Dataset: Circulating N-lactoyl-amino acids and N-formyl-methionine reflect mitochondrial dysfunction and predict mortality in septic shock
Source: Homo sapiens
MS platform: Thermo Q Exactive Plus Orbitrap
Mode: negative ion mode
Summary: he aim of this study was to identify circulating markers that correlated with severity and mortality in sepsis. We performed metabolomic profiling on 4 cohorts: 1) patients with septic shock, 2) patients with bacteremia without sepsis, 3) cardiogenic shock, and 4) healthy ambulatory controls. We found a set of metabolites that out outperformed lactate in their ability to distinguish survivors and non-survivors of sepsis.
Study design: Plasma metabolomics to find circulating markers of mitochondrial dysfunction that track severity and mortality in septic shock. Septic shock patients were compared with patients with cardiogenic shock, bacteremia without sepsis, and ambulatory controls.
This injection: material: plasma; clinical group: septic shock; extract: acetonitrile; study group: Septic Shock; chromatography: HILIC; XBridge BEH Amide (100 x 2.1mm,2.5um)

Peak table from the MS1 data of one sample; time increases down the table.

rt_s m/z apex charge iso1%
106 247.893 1.2e5 - -
106 317.990 1.1e5 - -
106 210.023 1.1e5 - -
106 162.914 9.5e4 - -
106 273.019 9.4e4 - -
106 221.875 7.1e4 - -
106 115.921 7.0e4 - -
106 223.873 5.4e4 - -
107 426.214 4.4e5 1 24
107 191.056 3.4e5 - -
107 476.279 2.2e5 1 25
107 162.940 1.2e5 - -
107 258.029 1.0e5 - -
107 443.044 8.9e4 - -
108 408.069 3.0e5 1 18
108 195.033 1.7e5 - -
108 444.998 8.7e4 - -
108 764.556 8.4e4 - -
108 169.018 8.3e4 - -
108 376.043 6.9e4 - -
108 430.051 6.5e4 - -
110 78.986 2.1e5 - -
110 223.065 1.6e5 - -
110 452.279 1.4e5 - -
110 304.079 1.3e5 - -
110 124.007 1.1e5 - -
110 348.001 8.5e4 - -
110 762.541 6.9e4 - -
111 117.030 6.3e5 - -
111 268.997 2.9e5 - -
111 245.151 2.0e5 - -
111 200.057 1.8e5 - -
111 301.104 1.5e5 - -
111 185.130 1.4e5 - -
111 102.020 1.2e5 - -
111 140.035 1.0e5 - -
111 274.080 9.5e4 - -
111 222.114 9.4e4 - -
111 177.041 7.4e4 - -
111 162.041 7.2e4 - -
112 394.056 1.3e6 1 12
112 133.992 6.9e5 - -
112 331.061 2.7e5 1 11
112 128.035 2.4e5 - -
112 447.103 1.5e5 - -
112 213.044 1.5e5 - -
112 179.995 1.4e5 - -
112 243.992 1.4e5 - -
112 171.103 1.4e5 - -
112 283.975 1.3e5 - -
112 281.977 1.3e5 - -
112 427.270 1.1e5 - -
112 240.036 7.8e4 - -
112 183.030 7.2e4 - -
112 440.069 6.8e4 - -
112 80.965 5.8e4 - -
113 130.066 8.5e5 - -
113 134.007 8.2e5 1 7
113 164.035 2.9e5 - -
113 174.056 1.4e5 - -
113 125.900 8.9e4 - -
113 133.051 8.3e4 - -
113 223.985 7.3e4 - -
113 168.981 6.6e4 - -
114 243.056 2.6e5 - -
114 165.019 1.3e5 - -
114 156.024 1.2e5 - -
114 475.210 7.8e4 - -
114 239.980 5.3e4 - -
116 113.097 8.4e5 - -
116 362.042 5.0e5 1 11
116 211.084 4.5e5 - -
116 222.992 4.1e5 1 7
116 153.473 2.5e5 - -
116 149.061 1.9e5 - -
116 197.118 1.7e5 - -
116 276.018 1.4e5 - -
116 253.965 1.0e5 - -
116 211.030 9.6e4 - -
116 645.126 8.6e4 - -
116 414.073 6.9e4 - -
116 188.937 5.9e4 - -
117 603.258 8.4e5 1 34
117 205.044 6.5e5 1 13
117 254.982 4.9e5 - -
117 141.056 3.8e5 1 9
117 374.082 3.7e5 1 20
117 335.952 2.9e5 1 11
117 384.023 1.8e5 - -
117 472.166 1.5e5 - -
117 251.967 1.0e5 - -
117 199.018 7.7e4 - -
117 473.261 5.4e4 - -
118 233.039 7.8e5 1 12
118 157.062 3.9e5 1 9
118 230.983 3.4e5 - -
118 398.971 3.2e5 - -
118 371.973 2.6e5 1 11
118 227.997 2.1e5 - -
118 99.020 1.8e5 - -
118 455.055 1.4e5 - -
118 518.162 9.5e4 - -
118 631.114 9.1e4 - -
118 227.140 8.1e4 - -
118 367.038 7.1e4 - -
118 629.131 7.0e4 - -
118 363.084 6.7e4 - -
118 176.093 6.0e4 - -
118 116.072 5.9e4 - -
118 158.871 5.9e4 - -
118 96.960 5.6e4 - -
119 188.072 1.9e5 - -
119 146.082 1.8e5 - -
119 183.078 1.2e5 - -
119 131.069 8.7e4 - -
119 151.004 7.8e4 - -
119 299.060 5.6e4 - -
119 383.028 5.3e4 - -
120 242.176 7.4e5 1 13
120 138.056 4.8e5 1 9
120 207.089 2.4e5 - -
120 179.035 2.3e5 - -
120 171.066 2.1e5 - -
120 172.958 1.2e5 - -
120 244.062 1.1e5 - -
120 244.029 8.9e4 - -
120 213.008 6.1e4 - -
120 271.094 5.6e4 - -
120 187.098 5.3e4 - -
122 599.099 1.2e6 1 24
122 93.035 3.7e5 - -
122 299.028 1.1e5 - -
122 299.032 1.1e5 - -
122 147.045 1.1e5 - -
122 445.090 9.7e4 - -
122 293.055 8.2e4 - -
122 557.133 8.2e4 - -
122 221.067 7.5e4 - -
123 171.114 1.7e5 - -
124 114.936 2.7e5 - -
124 885.550 1.0e5 - -
124 124.052 8.8e4 - -
124 226.990 6.8e4 - -
125 151.040 9.5e5 - -
125 159.103 7.2e5 - -
125 125.036 3.8e5 - -
125 222.765 2.7e5 - -
125 303.681 2.6e5 - -
125 231.135 1.9e5 - -
125 447.206 1.3e5 - -
125 217.119 1.2e5 - -
125 518.152 1.1e5 1 37
126 115.004 6.4e5 - -
126 114.986 5.0e5 - -
126 180.827 4.2e5 - -
126 598.080 2.9e5 - -
126 317.099 2.7e5 - -
126 177.113 2.0e5 - -
126 157.098 1.4e5 - -
126 186.077 1.3e5 - -
126 171.848 1.3e5 - -
126 402.952 1.2e5 - -
126 162.841 1.1e5 - -
126 198.799 1.1e5 - -
126 205.901 8.2e4 - -
126 243.766 7.2e4 - -
126 196.801 6.1e4 - -
126 153.067 6.1e4 - -
128 160.843 2.2e5 - -
128 224.963 1.5e5 - -
128 220.767 1.4e5 - -
128 179.093 6.7e4 - -
129 248.768 1.6e5 - -
129 305.679 1.4e5 - -
129 226.961 1.3e5 - -
129 158.845 1.1e5 - -
129 153.982 6.0e4 - -
130 337.004 9.5e5 1 12
130 107.050 9.0e5 - -
130 182.825 7.5e5 - -
130 596.082 3.1e5 1 26
130 167.852 2.7e5 - -
130 224.763 2.0e5 - -
130 382.965 1.8e5 - -
130 685.182 1.7e5 - -
130 683.184 1.3e5 1 47
130 400.954 1.2e5 - -
130 375.605 1.1e5 - -
130 331.095 9.4e4 - -
130 152.044 8.7e4 - -
130 257.078 8.6e4 - -
130 224.068 7.4e4 - -
130 373.607 7.3e4 - -
130 299.685 6.6e4 - -
130 177.870 6.5e4 - -
130 218.896 6.4e4 - -
130 197.155 6.2e4 - -
130 377.603 6.0e4 - -
130 200.797 5.8e4 - -
130 206.966 5.7e4 - -
130 226.761 5.3e4 - -
131 121.030 1.3e6 1 9
131 72.993 7.1e5 - -
131 169.850 3.5e5 - -
131 184.823 3.4e5 - -
131 179.844 3.0e5 - -
131 181.842 2.9e5 - -
131 301.683 2.2e5 - -
131 576.249 2.0e5 1 26
131 574.252 1.7e5 1 27
131 159.041 1.4e5 - -
131 552.331 8.7e4 - -
131 246.770 7.1e4 - -
131 598.252 6.7e4 - -
131 146.090 5.5e4 - -
132 580.363 5.1e5 1 29
132 147.066 5.0e5 - -
132 176.850 1.6e5 - -
132 152.048 1.5e5 - -
132 250.766 1.3e5 - -
132 556.352 1.2e5 - -
132 305.992 1.2e5 - -
132 561.331 1.1e5 1 35
132 369.156 9.4e4 - -
132 141.031 6.6e4 - -
132 626.347 5.9e4 - -
132 585.331 5.5e4 - -
134 449.255 6.8e5 1 28
134 578.347 6.3e5 1 32
134 197.057 5.2e5 1 9
134 602.347 3.3e5 1 33
134 582.378 2.7e5 1 36
134 529.181 1.6e5 1 27
134 557.152 1.5e5 1 30
134 132.067 1.4e5 - -
134 225.125 6.9e4 - -
134 565.363 5.4e4 - -
135 194.057 5.6e5 1 11
135 254.623 4.3e5 2 27
135 390.980 1.2e5 - -
135 106.044 1.2e5 - -
135 303.994 1.2e5 - -
135 388.981 1.1e5 - -
135 179.046 1.0e5 - -
135 212.070 9.6e4 - -
135 563.347 8.5e4 - -
135 120.909 6.8e4 - -
135 118.911 6.3e4 - -
135 390.997 6.1e4 - -
135 392.995 5.5e4 - -
135 160.991 5.3e4 - -
136 115.015 1.3e6 1 4
136 111.020 9.3e5 1 5
136 199.134 1.5e5 - -
136 281.963 1.3e5 - -
136 269.115 9.8e4 - -
136 253.083 8.6e4 - -
136 426.055 8.1e4 - -
137 176.002 1.2e6 1 5
137 134.895 5.9e5 - -
137 244.968 3.5e5 - -
137 246.966 3.4e5 1 7
137 118.981 2.8e5 - -
137 321.003 2.2e5 - -
137 211.083 1.5e5 - -
137 279.965 1.3e5 - -
137 135.895 6.6e4 - -
137 163.897 5.9e4 - -
137 171.030 5.4e4 - -
138 112.015 8.1e5 1 3
138 187.028 3.8e5 - -
138 279.035 3.5e5 1 11
138 319.005 2.1e5 - -
138 189.025 1.3e5 - -
138 156.042 1.2e5 - -
138 461.218 1.1e5 1 31
138 113.036 1.1e5 - -
138 198.114 1.0e5 - -
138 105.038 8.7e4 - -
140 537.331 4.1e5 1 25
140 167.083 3.2e5 - -
140 140.986 2.5e5 - -
140 172.036 1.7e5 - -
140 200.032 1.4e5 - -
140 480.310 1.3e5 1 27
140 151.004 1.0e5 - -
140 124.040 7.5e4 - -
140 530.302 7.3e4 - -
140 540.331 6.2e4 - -
141 200.039 1.1e6 1 9
141 259.130 6.9e5 1 13
141 139.051 4.0e5 - -
141 309.055 2.7e5 1 16
141 556.326 2.4e5 - -
141 500.279 2.4e5 1 29
141 524.278 2.4e5 1 33
141 264.018 2.3e5 - -
141 239.079 2.3e5 - -
141 242.115 1.3e5 - -
141 245.114 1.3e5 - -
141 218.046 1.2e5 - -
141 194.997 1.2e5 - -
141 170.979 1.0e5 - -
141 367.140 8.3e4 - -
141 580.327 6.9e4 - -
141 175.059 6.9e4 - -
141 237.125 6.9e4 - -
141 143.046 6.7e4 - -
141 106.041 6.3e4 - -
141 228.038 5.8e4 - -
142 129.019 1.2e6 1 6
142 180.013 2.7e5 - -
142 178.815 7.3e4 - -
143 235.086 6.7e5 1 6
143 275.056 2.6e5 - -
143 174.044 8.9e4 - -
143 277.052 7.6e4 - -
143 228.161 5.7e4 - -
143 125.047 5.5e4 - -
144 181.054 2.2e5 - -
144 171.139 1.9e5 - -
144 241.075 1.7e5 - -
144 146.082 1.6e5 - -
144 102.056 1.5e5 - -
144 478.294 1.1e5 - -
144 171.052 1.0e5 - -
144 322.112 9.1e4 - -
144 127.001 8.1e4 - -
144 206.103 6.1e4 - -
144 301.058 5.9e4 - -
146 168.042 4.3e5 - -
146 183.078 8.7e4 - -
146 146.966 5.5e4 - -
147 233.026 1.0e5 - -
147 115.036 8.3e4 - -
147 197.043 7.7e4 - -
147 226.049 6.4e4 - -
148 243.064 2.5e5 - -
148 96.970 2.1e5 - -
148 255.064 1.9e5 - -
148 161.061 1.8e5 - -
148 169.123 1.7e5 - -
148 263.044 1.5e5 - -
148 100.986 8.4e4 - -
148 132.868 8.3e4 - -
149 210.063 2.8e5 - -
149 187.024 2.4e5 - -
149 136.017 2.0e5 - -
149 156.067 1.8e5 - -
149 204.971 1.5e5 - -
149 194.046 1.4e5 - -
149 165.034 8.6e4 - -
149 194.906 8.3e4 - -
149 164.978 8.2e4 - -
149 188.939 7.6e4 - -
149 353.073 7.4e4 - -
151 145.051 9.7e5 - -
151 110.036 7.6e5 - -
151 207.087 7.1e5 - -
151 130.066 5.2e5 - -
151 185.013 5.1e5 - -
151 267.109 2.6e5 - -
151 99.007 2.6e5 - -
151 198.992 2.3e5 - -
151 183.052 2.0e5 - -
151 202.072 2.0e5 - -
151 181.010 1.9e5 - -
151 145.014 1.2e5 - -
151 287.612 1.1e5 - -
151 134.973 1.1e5 - -
151 211.061 1.1e5 - -
151 150.020 1.0e5 - -
151 246.981 9.6e4 - -
151 111.045 8.9e4 - -
151 220.098 8.9e4 - -
151 163.044 7.9e4 - -
151 153.067 7.6e4 - -
152 174.056 1.0e6 1 22
152 175.985 8.5e5 - -
152 255.631 6.3e5 2 36
152 181.018 5.0e5 - -
152 267.074 3.8e5 - -
152 136.007 3.6e5 - -
152 476.279 3.1e5 - -
152 203.104 2.8e5 - -
152 227.067 2.3e5 - -
152 129.031 2.0e5 - -
152 255.160 1.9e5 - -
152 249.063 1.9e5 - -
152 181.051 1.9e5 - -
152 165.982 1.8e5 - -
152 311.071 1.7e5 - -
152 339.058 1.7e5 - -
152 469.227 1.6e5 - -
152 141.019 1.5e5 - -
152 125.061 1.5e5 - -
152 122.976 1.3e5 - -
152 195.115 1.3e5 - -
152 187.134 1.1e5 - -
152 272.169 1.0e5 - -
